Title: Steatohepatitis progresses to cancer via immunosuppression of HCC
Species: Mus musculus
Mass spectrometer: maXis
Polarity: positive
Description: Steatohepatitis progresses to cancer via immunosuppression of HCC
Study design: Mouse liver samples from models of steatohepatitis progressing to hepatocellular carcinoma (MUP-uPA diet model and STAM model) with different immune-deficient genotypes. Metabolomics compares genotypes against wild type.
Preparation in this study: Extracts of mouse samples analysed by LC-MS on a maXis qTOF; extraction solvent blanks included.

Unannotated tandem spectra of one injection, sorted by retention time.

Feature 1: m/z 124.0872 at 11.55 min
(124.087;100)
(80.050;4)

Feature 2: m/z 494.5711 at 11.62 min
(494.566;100)
(493.017;3)
(492.547;6)
(462.277;3)
(452.013;3)
(437.232;3)
(378.073;3)
(342.299;3)
(311.159;3)
(270.276;4)
(263.956;3)
(244.066;3)
(193.157;3)
(136.073;3)

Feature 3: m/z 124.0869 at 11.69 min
(124.087;100)
(97.075;2)

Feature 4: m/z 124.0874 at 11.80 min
(124.087;100)
(124.039;8)
(123.959;2)
(123.093;21)

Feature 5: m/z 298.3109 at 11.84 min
(298.306;100)
(280.296;7)
(237.115;9)
(234.064;13)
(208.129;9)
(160.962;7)
(133.977;5)

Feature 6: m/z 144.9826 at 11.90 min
(144.980;63)
(132.966;10)
(126.092;11)
(123.959;6)
(121.966;100)
(104.032;8)

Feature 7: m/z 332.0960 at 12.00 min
(332.091;100)
(330.203;8)
(315.091;10)
(314.088;30)
(309.899;10)
(296.061;9)
(289.148;14)
(284.815;11)
(242.976;8)
(240.273;7)
(239.240;9)
(212.978;9)
(149.105;8)
(148.986;8)

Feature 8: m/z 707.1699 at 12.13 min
(707.168;100)
(705.599;9)
(705.493;3)
(704.572;4)
(373.102;4)
(357.072;2)
(355.070;2)
(301.051;3)
(299.059;5)
(286.014;2)
(206.152;2)
(185.078;2)
(184.074;32)
(124.998;2)

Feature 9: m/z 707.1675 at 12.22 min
(707.170;69)
(705.586;9)
(704.573;13)
(704.491;7)
(704.210;6)
(703.577;11)
(683.697;6)
(356.073;5)
(355.075;6)
(287.180;6)
(267.182;5)
(185.077;16)
(184.073;100)
(124.996;8)

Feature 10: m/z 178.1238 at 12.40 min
(178.123;100)
(178.092;7)
(177.952;18)

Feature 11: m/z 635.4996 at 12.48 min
(635.501;100)
(633.561;7)
(633.498;11)
(633.144;28)
(603.430;13)
(572.541;14)
(557.551;6)
(398.273;8)
(353.250;7)
(330.247;8)
(273.844;8)
(230.079;7)
(170.961;6)
(87.056;7)

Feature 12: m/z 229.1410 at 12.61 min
(229.141;100)
(212.116;10)
(190.096;10)
(184.888;7)
(181.977;9)
(167.062;5)
(162.050;6)

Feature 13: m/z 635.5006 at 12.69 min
(635.498;100)
(633.508;29)
(633.422;14)
(633.140;14)
(632.433;39)
(616.517;12)
(451.333;12)
(451.135;14)
(361.335;13)
(353.248;13)
(328.180;14)
(224.879;12)
(205.089;12)
(202.963;12)

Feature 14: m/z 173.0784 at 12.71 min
(173.079;100)
(155.065;6)
(130.059;13)
(128.049;5)
(84.084;11)

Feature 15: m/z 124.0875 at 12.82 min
(124.088;100)
(84.043;2)

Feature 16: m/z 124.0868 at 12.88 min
(124.087;100)
(96.071;1)

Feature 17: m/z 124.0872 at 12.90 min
(124.087;100)
(124.041;7)
(123.960;2)
(123.094;14)
(123.069;2)

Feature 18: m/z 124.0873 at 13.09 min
(124.087;100)
(124.062;3)
(124.041;4)
(123.965;2)
(123.092;11)
(123.061;1)

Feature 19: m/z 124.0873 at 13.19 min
(124.087;100)
(83.059;2)

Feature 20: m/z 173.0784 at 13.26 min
(173.078;100)
(149.935;5)
(133.077;11)
(130.062;9)
(128.045;6)

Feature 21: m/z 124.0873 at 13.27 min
(124.087;100)
(124.037;6)
(123.997;2)
(123.967;3)
(123.109;4)
(123.089;25)
(123.051;2)
(122.864;2)

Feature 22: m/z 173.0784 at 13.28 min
(173.078;100)
(130.063;5)
(127.084;12)

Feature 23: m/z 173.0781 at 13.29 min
(173.079;100)
(130.927;6)
(130.061;20)
(128.045;14)

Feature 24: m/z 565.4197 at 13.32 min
(565.423;100)
(563.392;15)
(562.342;12)
(327.326;36)
(311.317;12)
(310.314;71)
(310.286;18)
(309.323;36)
(299.308;32)
(283.278;19)
(282.280;95)
(281.295;16)
(178.123;11)
(173.093;21)

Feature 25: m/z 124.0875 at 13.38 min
(124.155;2)
(124.087;100)
(124.039;15)
(123.999;2)
(123.984;1)
(123.965;1)
(123.090;10)
(123.049;2)

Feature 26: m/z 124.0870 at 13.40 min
(124.086;100)
(107.062;2)

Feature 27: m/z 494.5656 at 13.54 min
(494.565;100)
(492.388;2)
(491.832;3)
(453.327;2)
(451.003;4)
(352.092;2)
(268.120;2)
(242.289;2)
(242.266;3)
(214.944;2)
(205.993;2)
(162.993;3)
(111.113;2)
(106.067;2)

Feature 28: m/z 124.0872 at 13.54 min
(124.087;100)
(107.048;2)

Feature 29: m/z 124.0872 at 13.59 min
(124.086;100)
(83.059;1)

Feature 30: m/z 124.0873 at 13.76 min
(124.088;100)
(83.060;2)

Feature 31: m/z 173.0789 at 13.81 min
(173.077;100)
(172.075;15)
(172.015;6)

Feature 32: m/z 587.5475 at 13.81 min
(587.548;100)
(585.490;8)
(553.374;4)
(439.890;4)
(417.002;3)
(378.413;4)
(300.144;5)
(299.135;20)
(255.147;4)
(225.100;5)
(175.139;8)
(173.119;3)
(135.119;3)
(90.977;3)

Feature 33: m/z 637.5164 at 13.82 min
(637.517;100)
(635.368;1)
(635.142;2)
(634.510;1)
(466.878;1)
(364.338;1)
(348.840;1)
(331.300;1)
(331.256;3)
(330.255;15)
(325.215;1)
(305.879;1)
(228.821;1)
(132.102;1)

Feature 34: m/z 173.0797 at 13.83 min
(173.080;100)
(172.142;6)
(172.071;11)
(172.054;10)

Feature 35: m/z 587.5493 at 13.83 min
(587.550;100)
(585.489;22)
(574.464;3)
(548.394;3)
(525.340;3)
(516.848;3)
(487.320;3)
(380.753;3)
(356.316;3)
(299.135;25)
(225.095;3)
(211.121;3)
(185.136;3)
(116.073;3)

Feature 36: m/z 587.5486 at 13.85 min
(587.548;100)
(585.485;21)
(538.885;4)
(525.838;3)
(521.207;4)
(457.127;5)
(438.302;4)
(427.163;3)
(366.738;4)
(351.222;6)
(300.145;8)
(299.140;24)
(297.951;4)
(293.199;4)

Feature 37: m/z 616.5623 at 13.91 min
(616.562;100)
(614.525;15)
(614.326;7)
(613.519;27)
(613.463;8)
(557.001;7)
(551.299;8)
(460.867;8)
(447.259;7)
(335.281;6)
(288.938;8)
(264.263;6)
(123.122;8)
(90.976;6)

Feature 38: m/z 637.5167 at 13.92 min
(637.515;100)
(635.498;6)
(438.767;2)
(332.278;2)
(331.257;4)
(330.328;2)
(330.252;13)
(278.152;1)
(273.182;2)
(267.175;2)
(222.882;1)
(163.011;2)
(157.122;2)
(87.045;2)

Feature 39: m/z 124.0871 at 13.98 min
(124.088;100)
(107.060;2)

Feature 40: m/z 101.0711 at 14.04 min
(101.070;100)
(92.954;10)
(82.934;4)

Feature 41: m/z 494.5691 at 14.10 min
(494.568;100)
(477.832;2)
(425.063;2)
(362.918;3)
(326.808;3)
(321.135;2)
(292.040;2)
(288.949;2)
(288.106;2)
(271.051;2)
(256.961;2)
(229.739;2)
(225.014;3)
(158.963;4)

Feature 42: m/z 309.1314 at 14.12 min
(309.134;100)
(307.286;7)
(291.964;11)
(266.978;6)
(176.067;8)

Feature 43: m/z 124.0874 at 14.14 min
(124.088;100)
(83.059;2)

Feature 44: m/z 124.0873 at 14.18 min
(124.088;100)
(123.959;2)
(123.092;11)

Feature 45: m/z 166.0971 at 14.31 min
(166.100;100)
(148.086;12)
(125.091;13)
(124.080;9)
(123.089;12)
(120.083;12)
(108.055;12)

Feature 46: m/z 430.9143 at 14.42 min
(429.316;11)
(429.286;7)
(388.242;8)
(310.126;9)
(292.187;13)
(252.880;10)
(227.946;7)
(226.951;100)
(217.944;10)
(205.098;9)
(158.971;10)
(158.938;6)
(139.077;8)
(85.099;7)

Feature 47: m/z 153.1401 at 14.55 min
(153.140;100)
(153.106;14)
(152.119;15)
(152.094;5)

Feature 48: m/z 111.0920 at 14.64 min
(111.091;100)
(106.016;10)

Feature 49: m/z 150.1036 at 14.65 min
(150.105;100)
(135.054;8)
(133.079;29)
(87.028;5)
(80.947;9)

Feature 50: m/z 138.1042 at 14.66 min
(138.103;100)
(120.084;7)

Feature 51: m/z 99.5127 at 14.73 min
(98.008;11)
(97.010;100)
(96.010;6)
(88.003;47)

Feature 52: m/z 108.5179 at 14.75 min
(98.017;100)
(97.008;33)
(96.010;60)
(87.003;36)
(86.005;38)
(78.002;32)

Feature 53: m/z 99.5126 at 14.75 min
(98.007;18)
(97.094;2)
(97.010;100)
(96.010;21)
(88.005;61)
(87.004;4)
(78.996;3)

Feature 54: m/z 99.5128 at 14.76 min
(98.009;6)
(97.009;100)
(93.002;3)
(91.007;3)
(89.003;2)
(88.004;24)
(87.003;4)
(79.998;3)

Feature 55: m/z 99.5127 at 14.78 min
(98.011;34)
(97.011;100)
(96.011;27)
(89.950;7)
(89.001;10)
(88.021;12)
(88.005;55)
(87.003;69)
(81.940;12)

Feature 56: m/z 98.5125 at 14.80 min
(97.012;39)
(96.010;100)
(95.013;27)
(88.006;22)
(87.004;55)
(77.996;5)

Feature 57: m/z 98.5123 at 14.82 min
(97.010;24)
(96.091;2)
(96.010;93)
(95.011;5)
(90.949;6)
(90.069;3)
(88.941;3)
(87.005;100)
(86.007;6)
(78.000;3)

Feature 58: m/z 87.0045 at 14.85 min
(87.003;100)
(82.995;18)
(81.999;20)
(77.002;31)

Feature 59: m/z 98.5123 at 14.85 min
(97.011;12)
(96.010;100)
(95.012;5)
(90.948;6)
(88.005;6)
(87.004;100)
(86.007;9)
(78.000;8)

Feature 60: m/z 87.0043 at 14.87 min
(87.005;17)
(86.957;4)
(86.942;5)
(86.006;100)

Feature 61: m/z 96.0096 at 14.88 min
(94.012;61)
(86.007;100)
(77.001;22)

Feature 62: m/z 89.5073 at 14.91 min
(87.004;100)
(86.007;8)
(77.998;5)

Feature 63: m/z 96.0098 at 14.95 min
(96.010;52)
(90.949;5)
(87.005;100)
(86.007;17)
(77.999;10)

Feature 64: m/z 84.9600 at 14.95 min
(84.959;100)
(77.999;20)

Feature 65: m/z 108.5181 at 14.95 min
(105.015;5)
(99.948;19)
(97.010;7)
(96.010;58)
(95.012;7)
(90.948;8)
(88.006;4)
(87.005;100)
(86.007;12)
(78.000;7)

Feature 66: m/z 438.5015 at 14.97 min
(436.505;16)
(430.156;15)
(352.156;26)
(336.663;17)
(333.083;18)
(286.896;17)
(189.080;17)
(163.108;44)
(161.093;31)
(160.042;100)
(128.122;16)
(125.071;36)
(114.056;26)
(114.039;16)

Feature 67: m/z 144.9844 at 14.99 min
(144.983;26)
(141.959;17)
(131.977;17)
(125.964;14)
(123.964;26)
(122.969;14)
(122.007;12)
(121.966;82)
(117.979;34)
(116.969;14)
(115.968;19)
(114.966;23)
(102.969;16)
(84.961;100)

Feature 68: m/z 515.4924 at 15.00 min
(515.489;82)
(508.239;71)
(504.160;60)
(491.503;53)
(440.182;52)
(385.871;55)
(333.094;51)
(264.872;59)
(212.068;78)
(173.126;77)
(160.041;96)
(136.075;100)
(114.038;51)
(86.095;53)

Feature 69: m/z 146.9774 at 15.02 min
(140.953;18)
(131.962;10)
(129.979;9)
(128.951;18)
(126.972;10)
(124.986;8)
(123.965;36)
(122.017;17)
(121.966;100)
(118.943;8)
(116.951;7)
(114.969;16)
(113.964;10)
(110.939;7)
